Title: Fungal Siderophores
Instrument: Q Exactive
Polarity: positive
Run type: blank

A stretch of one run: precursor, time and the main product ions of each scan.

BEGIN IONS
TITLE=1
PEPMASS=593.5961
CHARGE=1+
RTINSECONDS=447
309.3254 29
310.3092 100
327.3359 17
593.5961 8
END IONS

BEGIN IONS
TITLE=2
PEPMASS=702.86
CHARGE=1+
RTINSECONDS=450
90.9765 34
158.9639 47
226.9511 100
227.1997 2
230.0676 1
294.9376 6
362.9255 23
430.9126 6
545.3077 1
644.1221 1
END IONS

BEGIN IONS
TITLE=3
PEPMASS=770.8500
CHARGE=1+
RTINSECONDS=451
90.9764 45
91.0652 2
158.9636 56
215.9846 2
226.9510 100
294.9380 4
362.9267 26
384.9838 2
430.9130 9
554.0712 2
END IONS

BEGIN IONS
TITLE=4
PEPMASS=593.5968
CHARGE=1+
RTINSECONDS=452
309.3252 32
310.3093 100
327.3361 26
338.3404 1
593.5964 9
END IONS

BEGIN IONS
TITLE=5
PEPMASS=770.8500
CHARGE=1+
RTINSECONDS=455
90.9764 34
158.9637 52
226.9512 100
232.8864 2
272.2463 2
294.9381 4
362.9257 22
430.9127 13
END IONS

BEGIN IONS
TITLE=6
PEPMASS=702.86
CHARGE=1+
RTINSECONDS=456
90.9764 42
158.9638 59
226.9511 100
227.1994 4
294.9376 4
362.9253 18
430.9136 4
666.0965 1
END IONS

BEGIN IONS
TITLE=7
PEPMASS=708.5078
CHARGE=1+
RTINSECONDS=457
200.9516 8
327.0760 14
383.1407 24
439.2023 62
495.2646 100
495.3397 4
551.3266 57
556.0334 2
607.3887 55
663.4523 46
END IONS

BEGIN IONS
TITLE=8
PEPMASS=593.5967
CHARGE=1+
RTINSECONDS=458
186.2035 1
309.3250 30
310.3092 100
327.3359 20
593.5995 8
END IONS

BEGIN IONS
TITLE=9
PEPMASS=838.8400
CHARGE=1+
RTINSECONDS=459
90.9765 22
144.0389 2
158.9637 40
226.9511 100
264.7365 2
294.9371 5
298.2391 2
362.9252 22
430.9142 19
498.8951 2
END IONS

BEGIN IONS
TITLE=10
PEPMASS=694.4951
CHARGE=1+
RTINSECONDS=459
218.9185 3
241.2812 3
302.8229 3
327.0760 4
383.1385 29
439.2014 48
495.2646 100
551.3259 51
607.3896 62
663.4515 48
END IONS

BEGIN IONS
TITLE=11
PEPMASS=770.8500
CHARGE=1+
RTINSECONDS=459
90.9765 39
158.9638 56
226.9512 100
294.9379 3
356.2242 2
358.4365 2
362.9258 24
430.9120 10
440.0591 2
666.5551 2
END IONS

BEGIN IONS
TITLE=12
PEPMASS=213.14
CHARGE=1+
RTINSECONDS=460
88.0757 4
95.0160 1
129.0475 15
131.0268 3
145.0425 27
147.0220 1
179.0997 5
195.1310 17
197.1103 9
213.1413 100
END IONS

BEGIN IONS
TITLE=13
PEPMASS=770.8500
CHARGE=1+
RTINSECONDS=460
90.9765 38
158.9637 53
226.9511 100
294.9388 3
362.9268 22
430.9135 9
496.9068 2
END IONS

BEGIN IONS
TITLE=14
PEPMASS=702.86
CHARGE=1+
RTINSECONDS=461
89.0596 2
90.9764 41
158.9637 49
226.9510 100
227.2011 2
261.1572 1
294.9384 6
362.9256 20
430.9131 2
450.3198 1
END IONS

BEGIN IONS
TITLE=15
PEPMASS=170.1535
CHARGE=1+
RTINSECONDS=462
111.0915 5
111.1165 19
128.1431 100
170.1536 75
END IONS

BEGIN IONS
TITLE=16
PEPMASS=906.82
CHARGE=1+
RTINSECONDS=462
90.9764 27
158.9637 44
226.9511 100
294.9391 4
362.9254 24
430.9131 20
498.9004 3
END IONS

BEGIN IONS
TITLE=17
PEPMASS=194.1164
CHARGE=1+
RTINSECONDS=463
107.0488 4
108.9610 1
111.9682 3
130.0166 3
135.0437 50
151.0116 2
153.0269 13
169.0220 2
171.0374 15
194.1170 100
END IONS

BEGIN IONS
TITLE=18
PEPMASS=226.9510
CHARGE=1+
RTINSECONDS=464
75.9354 4
90.9765 100
114.9560 4
115.9537 11
115.9634 2
133.9639 7
144.9562 10
158.9638 11
161.9692 6
162.9664 18
END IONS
